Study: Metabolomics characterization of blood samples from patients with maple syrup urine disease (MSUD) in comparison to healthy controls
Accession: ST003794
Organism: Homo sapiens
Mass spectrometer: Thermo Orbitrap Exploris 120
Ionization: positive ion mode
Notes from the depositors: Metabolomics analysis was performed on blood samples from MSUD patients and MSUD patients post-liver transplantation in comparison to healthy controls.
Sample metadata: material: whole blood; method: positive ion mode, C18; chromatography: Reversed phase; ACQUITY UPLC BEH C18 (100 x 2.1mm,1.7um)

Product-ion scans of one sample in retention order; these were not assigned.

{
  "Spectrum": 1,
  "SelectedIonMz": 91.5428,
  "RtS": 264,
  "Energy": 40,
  "masses": [53.9775, 62.0241, 65.0387, 71.0298, 72.9376, 73.0472, 80.0352, 82.0140, 84.0111],
  "heights": [6, 13, 28, 32, 11, 100, 6, 52, 9]
}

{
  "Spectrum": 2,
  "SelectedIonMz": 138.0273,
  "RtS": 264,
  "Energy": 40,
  "masses": [69.0337, 83.0492, 97.0014, 97.0651, 115.0112, 120.0404, 121.1008],
  "heights": [100, 43, 33, 36, 91, 29, 42]
}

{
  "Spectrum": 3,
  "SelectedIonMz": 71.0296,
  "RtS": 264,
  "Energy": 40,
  "masses": [52.9684, 53.0028, 55.0548, 57.0578, 62.0243, 62.5247, 63.0229, 71.0295],
  "heights": [3, 5, 45, 9, 29, 4, 4, 100]
}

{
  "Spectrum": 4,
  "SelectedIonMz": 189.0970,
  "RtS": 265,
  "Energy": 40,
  "masses": [68.9826, 69.9834, 86.9930, 87.9940, 105.0034, 106.0044, 123.0136, 147.0499, 148.0527, 165.0612],
  "heights": [50, 6, 100, 12, 91, 11, 7, 37, 7, 6]
}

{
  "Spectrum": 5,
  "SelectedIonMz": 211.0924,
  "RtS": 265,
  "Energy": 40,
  "masses": [68.9828, 70.0658, 82.0143, 86.9930, 100.0246, 105.0033, 110.0087, 128.0188, 129.0197, 146.0306, 147.0497, 148.0529, 165.0585, 170.0650, 192.9399],
  "heights": [58, 9, 13, 71, 11, 35, 38, 100, 12, 16, 60, 13, 16, 10, 10]
}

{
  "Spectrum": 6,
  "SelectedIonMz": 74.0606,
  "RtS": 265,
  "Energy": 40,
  "masses": [56.0501, 62.0243, 62.5250, 63.0229, 71.0296, 71.5302, 72.0282, 74.0605],
  "heights": [4, 34, 6, 5, 94, 17, 15, 100]
}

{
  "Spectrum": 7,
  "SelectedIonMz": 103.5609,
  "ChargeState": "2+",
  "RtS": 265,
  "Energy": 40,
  "masses": [58.0655, 60.0814, 62.0243, 62.5251, 63.0231, 71.0295, 71.5301, 72.0282, 80.0354, 82.0142, 100.0246, 101.0258, 118.0345],
  "heights": [8, 7, 36, 10, 6, 100, 19, 14, 6, 34, 29, 6, 5]
}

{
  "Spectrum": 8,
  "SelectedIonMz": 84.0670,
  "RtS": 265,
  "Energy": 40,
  "masses": [53.0025, 63.0230, 72.0283, 81.0335],
  "heights": [4, 45, 100, 4]
}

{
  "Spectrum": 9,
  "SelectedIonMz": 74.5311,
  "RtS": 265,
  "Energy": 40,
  "masses": [56.0501, 57.0341, 58.0295, 62.0246, 62.5250, 63.0228, 71.0295, 71.5302, 72.0282, 72.5303],
  "heights": [13, 15, 9, 8, 30, 29, 17, 100, 68, 9]
}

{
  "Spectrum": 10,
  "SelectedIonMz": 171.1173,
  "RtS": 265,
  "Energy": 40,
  "masses": [68.9825, 69.9834, 70.9801, 83.0150, 84.0116, 86.9931, 87.9939, 88.9904, 105.0033, 106.0043, 107.0009, 111.0099, 112.0061, 125.1121, 129.0205, 130.0167, 148.0519, 149.0476],
  "heights": [30, 69, 62, 19, 19, 45, 100, 91, 35, 74, 74, 25, 23, 69, 58, 55, 23, 17]
}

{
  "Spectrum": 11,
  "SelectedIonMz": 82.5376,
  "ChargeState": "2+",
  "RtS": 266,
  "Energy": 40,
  "masses": [55.0548, 62.0243, 62.5250, 63.0230, 71.0295, 71.5302, 72.0282, 100.0245],
  "heights": [12, 53, 10, 7, 100, 20, 14, 13]
}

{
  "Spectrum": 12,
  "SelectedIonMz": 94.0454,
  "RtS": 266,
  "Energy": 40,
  "masses": [62.0243, 63.0230, 71.0295, 72.0282, 82.0141],
  "heights": [50, 7, 100, 14, 8]
}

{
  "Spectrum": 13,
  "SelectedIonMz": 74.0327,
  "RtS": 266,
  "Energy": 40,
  "masses": [62.0243, 62.5251, 63.0229, 71.0296, 71.5302, 72.0282],
  "heights": [39, 7, 6, 100, 17, 15]
}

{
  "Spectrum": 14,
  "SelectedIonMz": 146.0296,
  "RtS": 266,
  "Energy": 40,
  "masses": [86.9934, 91.0555, 105.0039, 134.1358],
  "heights": [100, 50, 58, 25]
}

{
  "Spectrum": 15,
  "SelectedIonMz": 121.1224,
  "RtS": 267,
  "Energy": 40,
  "masses": [65.0390, 79.0551, 91.0546, 93.0700, 104.0577, 105.0706, 107.0742],
  "heights": [59, 54, 42, 100, 56, 45, 59]
}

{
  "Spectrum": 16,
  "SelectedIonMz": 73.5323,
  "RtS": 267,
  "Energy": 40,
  "masses": [55.0548, 62.0243, 62.5249, 63.0231, 71.0295, 71.5302, 72.0280],
  "heights": [9, 42, 8, 4, 100, 19, 13]
}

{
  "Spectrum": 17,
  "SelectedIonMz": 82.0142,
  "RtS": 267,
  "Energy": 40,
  "masses": [55.0548, 62.0243, 71.0295, 82.0141],
  "heights": [10, 58, 100, 16]
}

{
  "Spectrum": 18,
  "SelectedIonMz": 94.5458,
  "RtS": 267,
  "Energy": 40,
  "masses": [62.0243, 63.0230, 71.0296, 72.0282, 82.0141],
  "heights": [56, 10, 100, 20, 11]
}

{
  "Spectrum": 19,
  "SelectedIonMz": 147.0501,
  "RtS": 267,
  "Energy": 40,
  "masses": [68.9824, 86.9929, 87.9940, 91.0545, 105.0035, 130.0866],
  "heights": [89, 92, 42, 63, 100, 40]
}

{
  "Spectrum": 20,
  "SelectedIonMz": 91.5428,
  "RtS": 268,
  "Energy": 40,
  "masses": [56.9655, 62.0244, 65.0388, 66.0221, 71.0295, 72.0281, 72.9377, 73.0473, 80.0365, 82.0143],
  "heights": [12, 12, 32, 8, 40, 14, 11, 100, 9, 47]
}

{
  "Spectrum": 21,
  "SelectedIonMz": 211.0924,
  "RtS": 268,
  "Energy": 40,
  "masses": [68.9824, 70.0661, 82.0145, 86.9931, 91.0544, 100.0247, 105.0037, 110.0093, 128.0189, 129.0201, 147.0506, 148.0519, 164.9484, 170.0673, 182.9570],
  "heights": [48, 12, 21, 70, 12, 13, 29, 31, 100, 12, 52, 7, 9, 11, 13]
}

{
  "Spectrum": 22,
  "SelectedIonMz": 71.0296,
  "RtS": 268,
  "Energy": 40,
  "masses": [53.0393, 54.8927, 55.0548, 57.0580, 62.0243, 62.5256, 63.0232, 71.0296],
  "heights": [4, 3, 37, 12, 33, 5, 5, 100]
}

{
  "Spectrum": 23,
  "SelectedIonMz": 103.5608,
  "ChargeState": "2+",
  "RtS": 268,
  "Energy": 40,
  "masses": [58.0658, 60.0813, 62.0243, 62.5250, 63.0230, 71.0296, 71.5303, 72.0283, 80.0354, 82.0142, 82.5375, 100.0245, 101.0258, 118.0347],
  "heights": [5, 5, 29, 5, 5, 100, 19, 13, 8, 23, 5, 29, 4, 4]
}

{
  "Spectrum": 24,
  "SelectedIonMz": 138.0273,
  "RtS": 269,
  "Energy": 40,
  "masses": [69.0336, 79.0547, 83.9161, 97.0008, 97.0646, 103.0547, 115.0114, 121.0278],
  "heights": [93, 30, 27, 47, 33, 28, 100, 27]
}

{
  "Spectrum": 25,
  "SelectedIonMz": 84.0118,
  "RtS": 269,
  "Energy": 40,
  "masses": [63.0229, 72.0282, 84.0116],
  "heights": [42, 100, 11]
}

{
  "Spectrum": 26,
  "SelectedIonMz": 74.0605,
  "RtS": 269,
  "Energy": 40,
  "masses": [62.0243, 62.5249, 63.0230, 71.0295, 71.5300, 72.0281, 74.0604],
  "heights": [43, 7, 5, 100, 17, 14, 89]
}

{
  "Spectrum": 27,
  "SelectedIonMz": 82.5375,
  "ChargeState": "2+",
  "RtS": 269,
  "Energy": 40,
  "masses": [55.0548, 62.0243, 62.5249, 63.0229, 71.0295, 71.5302, 72.0281, 100.0245],
  "heights": [13, 53, 10, 7, 100, 19, 13, 13]
}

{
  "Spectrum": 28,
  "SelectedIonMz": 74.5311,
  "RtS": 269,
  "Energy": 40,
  "masses": [50.9078, 56.0500, 56.9650, 57.0340, 58.0292, 62.5250, 63.0232, 71.0293, 71.5302, 72.0283],
  "heights": [6, 22, 5, 14, 7, 39, 36, 11, 100, 92]
}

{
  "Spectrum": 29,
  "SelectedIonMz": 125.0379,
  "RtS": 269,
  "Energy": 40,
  "masses": [84.0119, 84.9600, 98.1009, 102.0219, 106.0733, 107.0797, 108.0445],
  "heights": [28, 100, 6, 55, 25, 24, 12]
}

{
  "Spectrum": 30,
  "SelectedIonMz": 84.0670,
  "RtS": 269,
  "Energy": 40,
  "masses": [63.0230, 72.0282],
  "heights": [46, 100]
}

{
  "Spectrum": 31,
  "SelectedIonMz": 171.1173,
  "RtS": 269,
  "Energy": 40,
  "masses": [68.9826, 69.9835, 70.9800, 83.0151, 84.0114, 86.9931, 87.9939, 88.9903, 105.0035, 106.0043, 107.0008, 111.0100, 112.0063, 125.1120, 129.0204, 130.0167, 148.0512, 149.0479],
  "heights": [25, 65, 61, 19, 17, 39, 100, 90, 30, 73, 72, 22, 21, 68, 55, 52, 24, 22]
}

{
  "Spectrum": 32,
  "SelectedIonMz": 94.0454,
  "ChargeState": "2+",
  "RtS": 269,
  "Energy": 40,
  "masses": [62.0243, 62.5249, 63.0230, 71.0295, 71.5301, 72.0281, 82.0141, 100.0246],
  "heights": [61, 10, 8, 100, 19, 14, 11, 8]
}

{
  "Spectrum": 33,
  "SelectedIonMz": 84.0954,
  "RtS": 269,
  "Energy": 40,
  "masses": [53.0030, 56.0503, 63.0230, 72.0283],
  "heights": [4, 4, 46, 100]
}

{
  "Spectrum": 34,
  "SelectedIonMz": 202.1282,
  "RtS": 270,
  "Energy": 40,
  "masses": [78.9618, 117.0396, 118.0653, 119.0729, 119.9878, 156.0385, 157.0413],
  "heights": [4, 6, 11, 11, 5, 100, 6]
}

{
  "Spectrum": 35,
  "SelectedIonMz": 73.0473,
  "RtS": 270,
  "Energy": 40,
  "masses": [55.0549, 62.0243, 62.5247, 71.0296, 71.5300, 73.0471],
  "heights": [12, 39, 5, 100, 13, 18]
}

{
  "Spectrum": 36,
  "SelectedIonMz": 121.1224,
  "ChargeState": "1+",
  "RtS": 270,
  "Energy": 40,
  "masses": [65.0389, 79.0550, 91.0555, 93.0704, 103.0538, 104.0570, 105.0708, 107.0734],
  "heights": [76, 59, 41, 100, 50, 70, 62, 51]
}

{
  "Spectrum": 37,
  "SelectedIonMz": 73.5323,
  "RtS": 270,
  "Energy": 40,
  "masses": [55.0547, 62.0243, 62.5251, 63.0233, 71.0296, 71.5303, 72.0283],
  "heights": [8, 41, 7, 4, 100, 17, 12]
}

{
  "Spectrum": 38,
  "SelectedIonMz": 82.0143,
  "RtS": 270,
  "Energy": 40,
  "masses": [55.0548, 62.0243, 71.0296, 82.0141],
  "heights": [10, 59, 100, 15]
}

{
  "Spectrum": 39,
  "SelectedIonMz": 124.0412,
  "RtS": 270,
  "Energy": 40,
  "masses": [69.0336, 82.0138, 83.0151, 84.0115, 97.0949, 98.1017, 100.0244, 101.0256, 102.0221, 105.0671, 106.0725, 107.0792, 112.0408, 124.0390],
  "heights": [11, 23, 61, 74, 14, 15, 22, 81, 100, 12, 43, 25, 11, 83]
}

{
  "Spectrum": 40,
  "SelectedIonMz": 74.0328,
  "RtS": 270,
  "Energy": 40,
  "masses": [62.0243, 62.5246, 63.0230, 71.0296, 71.5302, 72.0283],
  "heights": [41, 8, 6, 100, 19, 16]
}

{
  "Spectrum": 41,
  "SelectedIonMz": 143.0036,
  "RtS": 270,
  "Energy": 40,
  "masses": [55.0551, 59.9995, 60.9511, 60.9962, 83.0153, 84.0123, 84.9600, 92.9714, 98.0975, 101.0260, 101.9774, 102.0220, 118.0417, 119.0365, 119.9877, 137.9990],
  "heights": [17, 26, 64, 23, 17, 16, 19, 10, 16, 24, 29, 27, 15, 15, 100, 36]
}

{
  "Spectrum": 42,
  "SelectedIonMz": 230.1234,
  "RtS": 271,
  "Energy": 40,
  "masses": [68.9830, 86.9932, 105.0036, 110.0082, 128.0197, 147.0505, 162.9940, 165.0657, 170.0672, 184.9574, 187.1325],
  "heights": [45, 100, 57, 14, 46, 90, 14, 14, 16, 12, 15]
}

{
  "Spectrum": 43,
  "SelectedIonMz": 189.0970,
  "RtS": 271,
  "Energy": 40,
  "masses": [68.9826, 69.9836, 86.9931, 87.9939, 105.0035, 106.0045, 123.0133, 147.0499, 148.0514, 165.0607],
  "heights": [47, 6, 100, 11, 91, 12, 8, 39, 6, 6]
}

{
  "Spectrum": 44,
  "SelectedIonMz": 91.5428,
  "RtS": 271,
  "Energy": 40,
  "masses": [51.0453, 56.9653, 62.0240, 65.0391, 66.0223, 70.9984, 71.0296, 72.9375, 73.0474, 80.0372, 82.0143, 83.0149],
  "heights": [8, 15, 13, 38, 11, 9, 52, 14, 100, 18, 68, 10]
}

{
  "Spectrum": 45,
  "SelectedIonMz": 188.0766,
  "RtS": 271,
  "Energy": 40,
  "masses": [68.9826, 86.9930, 105.0034, 110.0080, 118.0644, 123.0130, 128.0192, 146.0309, 146.0602, 147.0503, 165.0630],
  "heights": [54, 100, 78, 5, 6, 5, 13, 5, 10, 39, 5]
}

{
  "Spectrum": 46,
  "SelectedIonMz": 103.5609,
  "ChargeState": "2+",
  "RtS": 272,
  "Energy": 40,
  "masses": [58.0657, 62.0243, 62.5253, 63.0230, 71.0295, 71.5302, 72.0283, 80.0358, 82.0143, 82.5376, 83.0151, 100.0245, 101.0259],
  "heights": [5, 38, 5, 6, 100, 19, 13, 8, 29, 5, 5, 36, 6]
}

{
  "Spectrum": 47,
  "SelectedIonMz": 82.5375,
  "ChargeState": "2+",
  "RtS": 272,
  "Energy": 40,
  "masses": [55.0548, 62.0243, 62.5250, 63.0229, 71.0295, 71.5302, 72.0282, 100.0245],
  "heights": [12, 55, 9, 6, 100, 19, 13, 13]
}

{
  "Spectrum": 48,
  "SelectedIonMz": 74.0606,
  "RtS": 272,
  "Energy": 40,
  "masses": [62.0243, 62.5251, 71.0295, 71.5301, 72.0282, 74.0604],
  "heights": [38, 7, 98, 20, 15, 100]
}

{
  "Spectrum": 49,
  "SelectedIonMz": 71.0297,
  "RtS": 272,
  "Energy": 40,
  "masses": [53.0029, 55.0184, 55.0547, 57.0579, 57.1681, 62.0244, 62.5252, 71.0296],
  "heights": [8, 4, 45, 11, 3, 46, 7, 100]
}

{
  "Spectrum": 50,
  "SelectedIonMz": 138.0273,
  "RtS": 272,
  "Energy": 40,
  "masses": [69.0343, 83.0498, 97.0009, 97.0654, 115.0118],
  "heights": [83, 40, 56, 39, 100]
}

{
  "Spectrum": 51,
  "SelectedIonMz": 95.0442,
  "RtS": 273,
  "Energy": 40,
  "masses": [62.0244, 63.0230, 67.0546, 71.0296, 72.0283, 82.0144, 83.0150, 84.0117],
  "heights": [15, 41, 5, 34, 100, 4, 7, 6]
}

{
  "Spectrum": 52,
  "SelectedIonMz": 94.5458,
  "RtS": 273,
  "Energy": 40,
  "masses": [62.0243, 63.0230, 71.0296, 72.0282, 82.0142],
  "heights": [59, 10, 100, 20, 11]
}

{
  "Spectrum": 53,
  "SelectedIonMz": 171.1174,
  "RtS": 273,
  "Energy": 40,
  "masses": [68.9826, 69.9834, 70.9801, 83.0151, 84.0117, 86.9931, 87.9939, 88.9904, 105.0034, 106.0044, 107.0008, 111.0103, 112.0063, 125.1121, 129.0204, 130.0168, 148.0513, 149.0480],
  "heights": [30, 63, 60, 20, 21, 44, 100, 94, 32, 75, 68, 26, 22, 74, 60, 53, 22, 19]
}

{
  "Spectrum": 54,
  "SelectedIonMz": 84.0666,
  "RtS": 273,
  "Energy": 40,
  "masses": [63.0230, 72.0283, 81.0343],
  "heights": [43, 100, 5]
}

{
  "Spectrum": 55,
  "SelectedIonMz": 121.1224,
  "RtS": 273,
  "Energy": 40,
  "masses": [65.0392, 91.0544, 93.0575, 93.0695, 103.0542, 104.0577, 105.0703],
  "heights": [48, 46, 54, 86, 44, 100, 47]
}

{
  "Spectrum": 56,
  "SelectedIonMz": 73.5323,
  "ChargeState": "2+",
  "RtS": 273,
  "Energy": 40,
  "masses": [55.0548, 62.0243, 62.5251, 63.0230, 71.0296, 71.5302, 72.0283, 80.0347, 82.0141, 91.0576, 100.0247],
  "heights": [8, 45, 7, 5, 100, 17, 12, 4, 18, 8, 15]
}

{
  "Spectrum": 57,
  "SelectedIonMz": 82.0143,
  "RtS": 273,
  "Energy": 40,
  "masses": [55.0548, 62.0243, 71.0295, 82.0141],
  "heights": [11, 58, 100, 15]
}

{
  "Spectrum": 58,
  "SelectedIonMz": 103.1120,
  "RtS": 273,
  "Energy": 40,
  "masses": [58.0658, 60.0812, 61.0848, 62.0244, 71.0295, 80.0354, 82.0142, 100.0246],
  "heights": [4, 5, 5, 34, 100, 7, 28, 35]
}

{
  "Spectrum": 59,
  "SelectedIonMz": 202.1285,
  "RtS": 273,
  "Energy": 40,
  "masses": [58.9981, 78.9612, 117.0392, 118.0651, 119.0726, 119.9877, 156.0385, 157.0410, 157.0705],
  "heights": [6, 5, 5, 11, 11, 9, 100, 7, 4]
}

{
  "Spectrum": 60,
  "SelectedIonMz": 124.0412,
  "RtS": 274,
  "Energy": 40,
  "masses": [82.0147, 83.0151, 84.0116, 98.1013, 100.0253, 101.0256, 102.0220, 105.0670, 106.0735, 107.0800, 118.9094, 119.0358, 120.0329, 124.0396],
  "heights": [23, 68, 61, 13, 33, 100, 89, 18, 53, 44, 10, 17, 16, 70]
}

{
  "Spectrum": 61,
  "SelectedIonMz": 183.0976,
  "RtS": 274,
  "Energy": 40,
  "masses": [56.9426, 58.9982, 72.9377, 77.0388, 82.0141, 95.0494, 97.9685, 99.0294, 100.0244, 105.0336, 106.0372, 113.9638, 117.0394, 119.0548, 119.9875, 140.0556, 141.9587, 159.9690],
  "heights": [7, 7, 4, 5, 9, 5, 6, 4, 13, 100, 6, 25, 9, 5, 6, 4, 8, 4]
}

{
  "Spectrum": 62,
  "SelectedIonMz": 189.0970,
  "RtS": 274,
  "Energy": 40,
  "masses": [68.9826, 69.9834, 86.9931, 87.9939, 105.0034, 106.0045, 123.0138, 147.0500, 148.0511, 165.0609],
  "heights": [46, 6, 100, 13, 94, 11, 8, 37, 7, 7]
}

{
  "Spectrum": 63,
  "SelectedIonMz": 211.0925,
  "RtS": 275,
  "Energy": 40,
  "masses": [68.9825, 70.0663, 82.0143, 86.9044, 86.9931, 87.9952, 100.0251, 105.0032, 110.0091, 128.0193, 129.0207, 147.0500, 148.0511, 165.0643, 170.0674, 182.9583, 192.9422],
  "heights": [61, 12, 23, 7, 73, 8, 9, 45, 43, 100, 9, 50, 9, 7, 13, 14, 8]
}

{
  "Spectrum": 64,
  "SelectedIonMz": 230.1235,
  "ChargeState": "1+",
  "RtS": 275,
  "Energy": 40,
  "masses": [68.9825, 82.0142, 84.9599, 86.9932, 96.0463, 105.0035, 110.0085, 128.0198, 147.0497, 170.0665, 190.9895, 203.1134, 215.0928],
  "heights": [72, 15, 19, 92, 14, 70, 16, 44, 100, 25, 19, 19, 32]
}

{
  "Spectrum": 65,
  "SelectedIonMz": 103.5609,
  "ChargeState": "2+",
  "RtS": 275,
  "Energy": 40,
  "masses": [60.0814, 61.0849, 62.0243, 62.5251, 63.0233, 71.0295, 71.5302, 72.0281, 80.0353, 80.5357, 82.0141, 82.5377, 83.0153, 100.0245, 101.0259, 102.0223, 118.0357],
  "heights": [5, 6, 38, 7, 4, 100, 21, 14, 4, 4, 31, 5, 5, 34, 5, 4, 4]
}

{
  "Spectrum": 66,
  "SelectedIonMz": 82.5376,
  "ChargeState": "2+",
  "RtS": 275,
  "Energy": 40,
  "masses": [55.0548, 62.0243, 62.5250, 63.0230, 71.0295, 71.5302, 72.0283, 100.0245],
  "heights": [13, 53, 10, 7, 100, 19, 14, 13]
}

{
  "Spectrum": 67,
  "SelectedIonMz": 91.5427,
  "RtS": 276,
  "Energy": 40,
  "masses": [56.9651, 62.0240, 65.0392, 66.0226, 71.0296, 72.0286, 73.0474, 80.0372, 82.0143, 83.0143],
  "heights": [8, 10, 31, 9, 41, 10, 100, 10, 54, 6]
}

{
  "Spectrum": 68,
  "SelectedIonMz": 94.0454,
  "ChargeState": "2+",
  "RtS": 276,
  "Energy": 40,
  "masses": [62.0243, 62.5249, 63.0231, 71.0296, 71.5303, 72.0282, 82.0141, 100.0246],
  "heights": [65, 11, 8, 100, 18, 15, 12, 8]
}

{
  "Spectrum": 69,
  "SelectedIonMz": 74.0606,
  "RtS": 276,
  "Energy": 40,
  "masses": [62.0243, 62.5249, 63.0228, 71.0296, 71.5302, 72.0282, 74.0605],
  "heights": [46, 7, 5, 100, 18, 15, 90]
}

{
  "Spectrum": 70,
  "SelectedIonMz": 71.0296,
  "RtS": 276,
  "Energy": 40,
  "masses": [53.0028, 55.0547, 56.0375, 57.0581, 62.0244, 63.0230, 71.0295],
  "heights": [4, 34, 3, 13, 42, 4, 100]
}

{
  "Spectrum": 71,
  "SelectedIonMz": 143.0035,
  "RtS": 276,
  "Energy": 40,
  "masses": [59.9991, 60.9510, 60.9959, 84.0121, 87.8992, 98.0608, 101.0260, 101.9771, 102.0220, 114.9642, 118.0410, 119.0374, 119.9876, 137.9986],
  "heights": [38, 56, 41, 29, 12, 13, 36, 47, 20, 14, 18, 29, 100, 29]
}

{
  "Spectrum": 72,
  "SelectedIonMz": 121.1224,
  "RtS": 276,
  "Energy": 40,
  "masses": [65.0391, 79.0547, 91.0547, 93.0698, 95.0496, 103.0549, 104.0576],
  "heights": [76, 56, 62, 94, 50, 62, 100]
}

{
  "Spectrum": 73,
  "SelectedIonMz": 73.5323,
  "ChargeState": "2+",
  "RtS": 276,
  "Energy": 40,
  "masses": [55.0548, 62.0243, 62.5251, 63.0228, 71.0296, 71.5302, 72.0282, 82.0143, 91.0577, 100.0244],
  "heights": [7, 43, 6, 4, 100, 15, 11, 17, 8, 16]
}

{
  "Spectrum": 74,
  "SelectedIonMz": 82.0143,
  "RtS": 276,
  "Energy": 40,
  "masses": [55.0548, 62.0243, 71.0295, 82.0141],
  "heights": [9, 58, 100, 15]
}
